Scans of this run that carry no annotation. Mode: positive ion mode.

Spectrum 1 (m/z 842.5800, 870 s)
strong (>30%): 495.4247 702.5309 782.2939 783.4614 784.4994 798.0980 807.5411 810.7226 824.7681 825.5972
medium (5-30%): 410.3768 444.1152 453.1238 568.2680 589.7312 662.5668 667.4423 693.4417 724.4798 744.2625 754.5068 757.3911 764.4738 768.3845 781.2509 806.7151 823.9099 833.5529

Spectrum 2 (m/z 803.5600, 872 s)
strong (>30%): 219.1958 220.1937 786.0856 786.7172
medium (5-30%): 203.1277 221.2189 730.6177 784.9069
weak (<5%): 204.2039 561.3374 562.3376 617.4317 673.3504 728.8888 729.9057

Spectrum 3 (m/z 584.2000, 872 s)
strong (>30%): 237.0791 238.0797 239.0759
medium (5-30%): 313.0952
weak (<5%): 311.0976 312.0979

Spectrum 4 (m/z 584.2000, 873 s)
strong (>30%): 535.1257
medium (5-30%): 237.0568 238.0548 239.0855
weak (<5%): 371.1598 373.1328 567.4643

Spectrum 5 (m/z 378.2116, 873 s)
strong (>30%): 98.9664 115.1029 157.1248 360.2884 361.2145
medium (5-30%): 85.0451 93.0853 97.0442 101.1256 109.1330 113.1554 123.0700 137.0778 139.1372 141.1643 142.0609 159.1158 161.1516 191.1494 195.0869 230.8583 248.2122 271.3166 289.2954 303.3173 318.2179 320.2682 343.2745

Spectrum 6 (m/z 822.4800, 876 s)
strong (>30%): 604.3196 804.4352
medium (5-30%): 184.1150 386.2182 504.7345 634.4624 692.4593 761.9401 762.5473 763.5803 805.3536
weak (<5%): 311.3677 479.4481 490.2347 532.2183 560.0109 577.5366 620.3679 638.6349 680.3846 691.6165 708.4166 718.3167 737.5032 747.8070 748.5823 760.3483 764.5856

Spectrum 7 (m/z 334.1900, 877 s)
strong (>30%): 316.1895 317.1731
medium (5-30%): 97.1233 99.1343 109.0204 111.1242 113.1183 123.1662 131.1280 137.1301 149.0778 155.1622 157.1407 161.1310 167.0841 169.1711 171.2218 204.2574 215.2303 225.1984 256.9828 271.3348 274.0973 275.1677 288.2540 290.1268 292.2483 299.2129

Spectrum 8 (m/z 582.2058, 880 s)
strong (>30%): 237.1302 533.1904
medium (5-30%): 371.1785 564.5320 565.5136
weak (<5%): 311.1374 522.2947 524.3680 563.6457

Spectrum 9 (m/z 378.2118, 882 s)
strong (>30%): 97.0627 99.1218 113.1511 123.1604 141.1406 157.0563 248.2342 360.2775 361.1452
medium (5-30%): 101.1048 114.1093 137.1811 139.0180 142.1261 155.1183 171.1644 195.1777 197.1790 231.2151 249.0579 290.1927 301.1761 318.2314 319.2884 320.2650 327.2348 342.3820 343.1821

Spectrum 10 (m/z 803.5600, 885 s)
strong (>30%): 219.1562 220.1870 683.6267 785.7252 786.6436
medium (5-30%): 184.0771 203.2225 221.2319 413.3239 503.7272 559.3928 599.4735 601.4942 615.4503 673.4053 715.5779 729.5461 730.6037 743.6071 744.5951 745.6182 759.6202 768.3623 784.8081 794.8921
weak (<5%): 481.3600 501.4774 750.5997

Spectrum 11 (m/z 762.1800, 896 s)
strong (>30%): 744.5430 745.2155
medium (5-30%): 655.1922 727.1872 743.6649
weak (<5%): 184.0703 631.4248 697.1788 701.5829 703.5214 743.0513

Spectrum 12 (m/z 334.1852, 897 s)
strong (>30%): 101.1271 215.1239 316.2239 317.1499
medium (5-30%): 97.1134 109.0405 111.1428 113.1492 115.1153 123.0893 131.1056 141.0726 149.1654 151.1660 157.1613 167.0891 169.1523 171.1068 183.1985 203.1769 204.2123 246.0922 257.0428 274.2027 276.1739 288.3474 298.1038 299.0992

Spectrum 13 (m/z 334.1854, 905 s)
strong (>30%): 316.2427 317.1617
medium (5-30%): 101.0511 113.1228 115.0777 131.1485 141.0905 149.1632 157.1555 167.0617 169.1455 191.1728 202.1814 204.1252 253.1612 257.0529 274.2919 288.2091 290.1697 299.2265
weak (<5%): 155.1633 165.2030 187.0657 203.2203 255.2967 256.2422 275.1839 306.3686

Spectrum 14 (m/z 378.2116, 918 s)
strong (>30%): 99.1141 157.0793 343.3277 360.3334 361.2848
medium (5-30%): 95.1170 101.0913 109.1386 113.0830 123.1504 124.0886 140.1580 142.1736 155.1785 195.2402 231.1835 247.2638 290.2970 295.2541 301.2448 311.1926 317.6964 327.1494 332.2357 334.3271 342.6704 350.4279 359.4342

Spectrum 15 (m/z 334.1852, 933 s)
strong (>30%): 97.0624 316.3140 317.2435
medium (5-30%): 99.0288 111.0508 113.0545 115.1065 123.1525 127.0990 130.9936 137.1472 139.1410 141.1245 149.0923 157.1895 167.2025 169.1060 171.0682 185.1839 215.0852 254.2585 274.1451 276.1389 290.2994 292.2667 298.2718 299.1921 306.1427

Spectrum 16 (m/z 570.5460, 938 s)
strong (>30%): 225.2458 272.3412
medium (5-30%): 135.0932 137.1441 149.1314 254.3056 271.3179 328.3957 553.4492
weak (<5%): 123.1516 514.5991 552.3600

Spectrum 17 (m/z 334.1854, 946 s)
strong (>30%): 97.0869 316.2041 317.2079
medium (5-30%): 99.0088 101.1277 109.0902 111.1189 115.0990 123.1005 127.0413 131.1226 141.1530 149.1265 155.1771 157.1113 167.1660 169.1607 171.0607 204.2201 205.1382 215.1579 243.2277 271.1562 274.2079 276.1958 288.2839 299.1772 306.2023

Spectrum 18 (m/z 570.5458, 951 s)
strong (>30%): 225.2469 272.3319
medium (5-30%): 123.1317 135.1241 149.1469 254.3044 328.3949 496.5970 514.4061 553.4851
weak (<5%): 121.1019

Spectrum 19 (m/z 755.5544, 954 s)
strong (>30%): 184.0732 570.5464
medium (5-30%): 185.0769
weak (<5%): 124.9997 225.2213 272.2961 299.2576 359.3279

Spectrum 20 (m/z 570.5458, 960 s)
strong (>30%): 225.1896 272.3102
medium (5-30%): 135.1489 254.2900 328.3805 496.5598 553.4247
weak (<5%): 121.0740 137.1245 149.1145 151.1606 514.6087

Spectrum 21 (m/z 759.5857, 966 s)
strong (>30%): 184.0732
medium (5-30%): 123.0413 185.0767 281.0492 335.9220 341.0170 359.0262 360.0299 471.7318 514.4365 553.9281 559.9222 639.4396 640.4479 682.1719 682.4479 700.4661
weak (<5%): 135.9421 590.7574 637.6290 729.1741

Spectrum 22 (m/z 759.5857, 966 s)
strong (>30%): 281.0831 503.0977 504.0988 629.2745 699.4317 700.5546 701.4178 741.5591 742.6008
medium (5-30%): 183.9735 282.0056 325.2087 429.2053 430.1114 459.3532 499.3224 515.2364 570.7794 574.6642 618.7567 627.4653 635.4923 671.5043 685.4913 724.5975 729.4214 740.5186 747.8843

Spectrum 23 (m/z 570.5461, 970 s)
strong (>30%): 225.2320 254.3135 553.5879
medium (5-30%): 121.1166 123.1319 135.0909 137.1460 151.1679 514.7118 552.6349

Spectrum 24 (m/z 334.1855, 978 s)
strong (>30%): 97.1280 113.1196 316.2917 317.1477
medium (5-30%): 99.1155 101.0733 109.1321 111.1245 115.1466 123.1527 139.1065 149.1106 153.1303 155.1497 157.1359 163.0151 167.2085 169.0681 171.1223 204.1696 215.1631 238.1622 274.2341 276.1513 288.1378 292.2374 299.2544 319.2305

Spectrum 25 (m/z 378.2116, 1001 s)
strong (>30%): 99.0387 112.9903 123.1469 157.0310 248.2480 360.3382 361.2090
medium (5-30%): 101.1369 109.1065 125.1354 133.0435 137.1594 141.0814 142.1549 155.1500 159.1215 171.1594 191.1659 203.1504 231.1842 271.3096 318.2429 319.2290 332.3521 342.2509 343.2411 359.3216 369.1968

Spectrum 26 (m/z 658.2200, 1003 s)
strong (>30%): 237.0791 239.0759
medium (5-30%): 163.0604 238.0798 311.0978
weak (<5%): 312.0986 313.0955

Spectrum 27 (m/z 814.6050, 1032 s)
strong (>30%): 146.9816 631.4678
medium (5-30%): 184.0730 609.4869 755.4613
weak (<5%): 95.0849 427.2239 513.2368 629.5367

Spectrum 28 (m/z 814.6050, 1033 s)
strong (>30%): 755.6041 756.6612
medium (5-30%): 629.6322 631.5834
weak (<5%): 627.7104 628.6530 754.7035

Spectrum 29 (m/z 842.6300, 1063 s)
strong (>30%): 784.6512 804.6179
medium (5-30%): 502.4955 659.6502 782.7298 783.6607 805.6370 824.7302 825.6808
weak (<5%): 464.2946 600.3946 629.7357 756.7869 771.4655 806.5893 807.6315 826.7202 834.1082

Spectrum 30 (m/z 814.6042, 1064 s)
strong (>30%): 184.0731 502.3287
medium (5-30%): 95.0854 342.3072 503.3304 504.3420 524.3085 629.5428 673.5127 814.5942
weak (<5%): 104.1071 109.1017 134.0781 175.9399 225.2174 262.1365 311.7443 470.2013 701.3906

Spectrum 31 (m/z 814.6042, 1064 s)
strong (>30%): 629.5947 673.5939 756.6138
medium (5-30%): 502.3893 503.4484 544.4867 627.5510 628.5859 755.6609
weak (<5%): 184.1461 504.4316 524.4095 672.4028 674.6813 754.6030 779.5131 782.6478 796.7755 797.6626

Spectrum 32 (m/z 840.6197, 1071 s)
strong (>30%): 655.7775 781.6833 822.6848
medium (5-30%): 184.0283 558.4171 570.4902 654.5182 657.6440 710.4055 780.6523 782.6992 787.2070 804.6762 808.6414 823.6004
weak (<5%): 227.2036 382.3293 478.4460 500.3328 502.4792 540.5104 584.4727 596.6224 726.5917 737.2891 752.7037 794.6102 796.4886

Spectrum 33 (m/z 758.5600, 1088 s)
strong (>30%): 184.0596
medium (5-30%): 185.0096 186.0156
weak (<5%): 503.1291 634.6622

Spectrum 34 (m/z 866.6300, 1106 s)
strong (>30%): 808.7089
medium (5-30%): 806.8577 807.8123 828.7194 829.8002 848.7820 849.7932
weak (<5%): 347.0547 522.9814 681.6411 734.7139 735.8007 831.3069 834.7219

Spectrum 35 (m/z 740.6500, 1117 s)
strong (>30%): 184.0714
medium (5-30%): 185.0512 186.1383 710.8472 722.6761
weak (<5%): 599.6423 721.6916 723.5608

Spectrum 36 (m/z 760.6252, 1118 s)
strong (>30%): 184.0732 577.5624 701.5551
medium (5-30%): 146.9818 185.0768
weak (<5%): 186.0775 537.5698 555.5804 760.6301

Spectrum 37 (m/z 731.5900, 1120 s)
strong (>30%): 184.0730
medium (5-30%): 185.0767 186.0774 237.0788 238.0797

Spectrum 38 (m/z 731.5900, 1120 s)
strong (>30%): 184.0842 682.2744
medium (5-30%): 185.0634 186.1276 237.0787 681.5728 713.6112
weak (<5%): 238.0936 683.2212

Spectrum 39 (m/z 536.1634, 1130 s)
strong (>30%): 149.0446 281.0504 299.0612 415.0358
medium (5-30%): 147.0654 167.0551 221.0839 223.0632 239.0946 326.9652 341.0171 344.9758 359.0277
weak (<5%): 225.0425 355.0695 503.1064

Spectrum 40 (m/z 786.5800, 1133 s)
strong (>30%): 184.0732 185.0769 186.0776
medium (5-30%): 187.0809 645.4844
weak (<5%): 124.9996 164.0084 623.5009

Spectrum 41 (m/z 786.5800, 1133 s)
strong (>30%): 184.1012 185.0736
medium (5-30%): 186.0454 645.5824 743.5781
weak (<5%): 187.1056

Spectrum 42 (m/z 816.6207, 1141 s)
strong (>30%): 758.6484
medium (5-30%): 631.6500 675.6810
weak (<5%): 184.1075 757.7693 799.7966

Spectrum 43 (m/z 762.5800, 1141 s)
strong (>30%): 184.0732 185.0768 186.0776
medium (5-30%): 187.0809
weak (<5%): 124.9996

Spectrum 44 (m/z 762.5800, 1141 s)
strong (>30%): 184.0732 185.0912 186.0679
medium (5-30%): 187.0494

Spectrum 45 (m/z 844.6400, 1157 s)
strong (>30%): 184.0731
medium (5-30%): 125.0002 146.9819 502.3283 504.3391 601.5198 623.5032 661.5065 822.5330
weak (<5%): 90.8887 96.0357 107.1171 129.8318 136.1266 185.0773 265.1796 281.1260 397.3357 442.0782 541.2245 600.2952 747.4877 750.9637 764.9187

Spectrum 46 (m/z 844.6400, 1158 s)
strong (>30%): 785.6561 786.7115 806.6971
medium (5-30%): 184.2231 661.6794 784.6508 807.7704
weak (<5%): 502.5040 773.6516 780.7802 808.8586 809.6918 822.7881 826.8578

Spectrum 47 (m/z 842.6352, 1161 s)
strong (>30%): 146.9815 184.0730 659.5001
medium (5-30%): 637.5194 783.4877
weak (<5%): 257.0419 266.8366 440.8017 445.0573 448.7686 477.4561 651.7070 688.3682

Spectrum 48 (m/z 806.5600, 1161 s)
strong (>30%): 146.9818 623.5007 747.4929 806.5670
medium (5-30%): 184.0732 601.5184
weak (<5%): 465.2372

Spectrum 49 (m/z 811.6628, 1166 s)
strong (>30%): 184.0604 753.6876
medium (5-30%): 185.0696 186.0514 753.0143
weak (<5%): 630.7037 751.6708

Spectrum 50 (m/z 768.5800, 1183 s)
strong (>30%): 184.0958
medium (5-30%): 185.0503 527.3802
weak (<5%): 186.0420 526.3547

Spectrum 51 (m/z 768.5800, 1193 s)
strong (>30%): 184.0379
medium (5-30%): 185.0318 527.4264 709.5375
weak (<5%): 186.1151 526.4235 528.3643 587.6293

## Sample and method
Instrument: LTQ Velos ETD
This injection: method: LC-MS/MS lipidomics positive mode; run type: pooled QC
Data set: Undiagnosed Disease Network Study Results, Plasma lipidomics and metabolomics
